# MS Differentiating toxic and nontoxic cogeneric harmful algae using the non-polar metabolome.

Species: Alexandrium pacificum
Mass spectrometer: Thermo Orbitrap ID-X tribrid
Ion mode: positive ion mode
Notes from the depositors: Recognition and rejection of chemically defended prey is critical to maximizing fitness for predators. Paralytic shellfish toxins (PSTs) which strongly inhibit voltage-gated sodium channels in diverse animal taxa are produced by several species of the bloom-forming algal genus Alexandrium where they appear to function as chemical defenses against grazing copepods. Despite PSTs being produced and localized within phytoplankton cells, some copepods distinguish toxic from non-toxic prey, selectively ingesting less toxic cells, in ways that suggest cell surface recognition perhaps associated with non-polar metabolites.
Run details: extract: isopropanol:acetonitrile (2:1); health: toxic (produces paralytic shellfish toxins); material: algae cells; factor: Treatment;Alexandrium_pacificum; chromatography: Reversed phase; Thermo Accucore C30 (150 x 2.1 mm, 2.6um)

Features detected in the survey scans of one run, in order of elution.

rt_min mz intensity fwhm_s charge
6.73 783.648 6.1e5 5 -
6.73 919.740 5.1e5 2 -
6.73 954.688 4.9e5 5 -
6.74 812.698 3.3e6 4 1
6.74 1118.787 1.6e6 3 1
6.74 664.588 1.3e6 4 -
6.74 1761.403 1.1e6 3 1
6.74 969.759 9.4e5 5 -
6.74 1787.419 9.1e5 2 1
6.74 665.591 8.8e5 2 -
6.74 1047.819 8.7e5 4 1
6.74 1026.776 5.8e5 4 1
6.74 782.687 5.8e5 3 1
6.74 921.756 5.4e5 8 -
6.75 1122.785 4.5e6 3 1
6.75 962.802 4.2e6 4 1
6.75 872.698 1.4e6 7 1
6.75 1022.754 1.0e6 3 1
6.75 1038.833 1.0e6 3 1
6.75 864.672 8.5e5 2 1
6.75 876.672 7.5e5 3 -
6.75 1018.807 6.4e5 3 1
6.75 1777.356 4.8e5 4 1
6.76 950.802 4.4e6 4 1
6.76 887.616 3.7e6 3 1
6.76 976.818 3.1e6 4 1
6.76 904.703 2.8e6 13 1
6.76 820.703 9.4e5 7 1
6.76 782.645 8.3e5 5 -
6.76 1150.886 7.4e5 3 1
6.76 802.656 7.0e5 3 -
6.76 1004.792 6.3e5 6 1
6.76 1020.738 6.0e5 3 1
6.77 870.661 4.5e6 4 1
6.77 880.703 3.6e6 8 1
6.77 1094.787 2.6e6 3 1
6.77 903.564 1.9e6 3 1
6.77 1382.929 1.4e6 3 1
6.77 1235.879 1.2e6 3 1
6.77 792.672 5.8e5 6 -
6.77 939.727 5.3e5 3 -
6.77 1747.289 5.3e5 3 1
6.77 874.750 4.7e5 7 1
6.78 906.740 1.9e6 3 1
6.78 924.729 1.8e6 12 1
6.78 780.672 1.3e6 3 -
6.78 880.724 1.3e6 4 1
6.78 804.672 1.0e6 9 1
6.78 844.645 1.0e6 5 1
6.78 976.751 7.3e5 3 -
6.78 905.685 7.0e5 6 1
6.78 828.650 6.8e5 3 1
6.78 974.722 4.8e5 5 -
6.79 740.640 1.4e6 3 1
6.79 1797.303 1.3e6 3 1
6.79 903.727 9.3e5 3 -
6.79 950.781 8.5e5 6 1
6.79 794.687 8.3e5 3 1
6.79 970.807 7.1e5 4 1
6.79 1774.308 4.7e5 3 -
6.80 992.770 3.4e6 3 1
6.80 1847.319 1.8e6 2 1
6.80 988.739 1.7e6 3 1
6.80 1823.319 1.1e6 2 1
6.80 810.640 6.4e5 6 -
6.81 974.744 4.5e6 7 1
6.81 988.818 4.4e6 4 1
6.81 896.677 3.5e6 4 1
6.81 1014.833 3.0e6 3 1
6.81 856.703 2.4e6 12 1
6.81 1254.866 1.8e6 3 1
6.81 959.687 1.8e6 4 1
6.81 1028.849 1.7e6 3 1
6.81 914.746 1.6e6 2 1
6.81 766.656 1.5e6 4 1
6.81 927.749 1.5e6 4 1
6.81 848.698 1.2e6 6 1
6.81 1192.932 1.2e6 3 1
6.81 1020.823 1.2e6 4 1
6.81 976.796 1.1e6 7 1
6.81 647.459 1.1e6 4 1
6.81 750.559 1.1e6 7 -
6.81 173.448 1.0e6 6 -
6.81 850.750 8.2e5 4 1
6.81 811.643 8.2e5 5 -
6.81 764.575 7.6e5 12 -
6.81 781.675 7.5e5 4 -
6.81 508.545 7.0e5 3 -
6.81 1282.898 6.7e5 3 -
6.81 923.687 6.6e5 3 -
6.81 792.606 5.4e5 4 1
6.81 760.624 5.2e5 8 -
6.81 810.719 4.8e5 4 -
6.82 913.632 1.6e6 4 1
6.82 809.649 1.0e6 3 -
6.82 822.718 9.9e5 3 1
6.82 875.717 7.4e5 9 -
6.82 1232.964 6.9e5 3 -
6.82 964.760 6.8e5 6 1
6.82 1170.819 6.7e5 5 1
6.82 782.630 5.9e5 4 -
6.82 949.711 4.7e5 13 -
6.83 1078.865 1.8e6 3 1
6.83 887.568 1.6e6 4 1
6.83 955.700 1.6e6 4 1
6.83 909.737 1.3e6 6 1
6.83 917.579 1.1e6 3 1
6.83 808.703 9.1e5 4 1
6.83 1034.838 8.3e5 3 1
6.83 786.640 8.0e5 8 1
6.83 848.734 6.9e5 7 1
6.83 1149.758 6.1e5 2 -
6.83 338.342 6.0e5 6 -
6.83 680.481 5.4e5 10 -
6.83 931.701 4.8e5 4 -
6.84 1064.849 3.5e6 3 1
6.84 884.734 2.7e6 4 1
6.84 1044.771 2.3e6 3 1
6.84 764.640 1.4e6 6 1
6.84 1000.796 1.1e6 3 1
6.84 1021.792 1.1e6 7 -
6.84 911.674 9.8e5 3 -
6.84 912.677 9.4e5 4 -
6.84 1090.865 7.9e5 4 1
6.84 751.562 7.4e5 5 -
6.84 834.717 7.3e5 2 -
6.84 1006.807 7.2e5 6 1
6.84 668.583 6.8e5 3 -
6.84 1009.769 6.0e5 3 -
6.84 1014.812 5.9e5 8 1
6.84 960.755 5.7e5 3 -
6.84 889.690 5.6e5 4 -
6.84 619.527 2.9e6 3 1
6.84 1216.066 1.8e6 2 1
6.84 766.635 1.7e6 3 1
6.84 579.535 1.5e6 2 -
6.84 1211.110 1.1e6 2 1
6.85 912.708 4.6e6 3 1
6.85 980.278 4.2e6 4 1
6.85 889.632 4.2e6 3 1
6.85 537.572 3.9e6 4 1
6.85 624.677 2.6e6 4 1
6.85 638.692 1.7e6 4 1
6.85 640.588 1.3e6 4 -
6.85 1005.716 1.1e6 7 1
6.85 708.614 1.0e6 3 1
6.85 1024.854 8.3e5 4 1
6.85 732.614 8.2e5 3 -
6.85 1039.873 6.2e5 4 -
6.86 872.677 3.6e6 3 1
6.86 954.776 2.3e6 3 1
6.86 1026.776 2.2e6 7 1
6.86 940.738 1.0e6 4 1
6.86 796.703 8.9e5 3 -
6.86 910.750 8.5e5 7 -
6.86 1752.320 8.4e5 4 1
6.86 834.682 7.9e5 5 -
6.86 1070.786 7.7e5 3 1
6.86 1072.802 6.5e5 3 -
6.86 887.674 6.0e5 10 -
6.87 956.734 1.7e6 12 1
6.87 903.600 1.5e6 3 1
6.87 1801.335 1.5e6 3 1
6.87 1148.801 1.4e6 3 1
6.87 870.740 1.2e6 4 1
6.87 874.714 8.9e5 9 -
6.87 1070.838 8.7e5 4 1
6.87 1202.808 8.4e5 3 1
6.87 563.587 7.3e5 3 -
6.87 860.698 6.9e5 3 -
6.87 1084.854 6.2e5 6 1
6.87 955.621 6.0e5 3 -
6.87 1308.913 5.5e5 4 1
6.87 990.812 4.8e5 6 -
6.88 784.645 8.5e5 4 -
6.88 690.603 7.4e5 3 -
6.88 1178.865 5.7e5 3 -
6.88 926.781 5.4e5 12 1
6.88 1807.293 5.1e5 3 -
6.88 1827.351 5.0e5 3 1
6.88 572.561 4.8e5 4 -
6.89 830.687 3.5e6 6 1
6.89 861.680 3.3e6 2 1
6.89 758.630 2.3e6 4 1
6.89 570.546 2.1e6 2 -
6.89 1851.350 2.0e6 3 1
6.89 846.661 2.0e6 5 1
6.89 946.692 1.9e6 3 1
6.89 990.755 1.6e6 3 1
6.89 640.624 1.4e6 3 1
6.89 656.583 1.4e6 3 1
6.89 173.448 1.4e6 6 -
6.89 553.519 1.3e6 3 1
6.89 812.656 1.0e6 5 1
6.89 830.666 8.4e5 4 1
6.89 654.640 8.1e5 4 -
6.89 930.776 6.1e5 5 1
6.89 1026.812 6.0e5 8 1
6.89 944.791 5.8e5 4 -
6.89 976.739 5.2e5 5 1
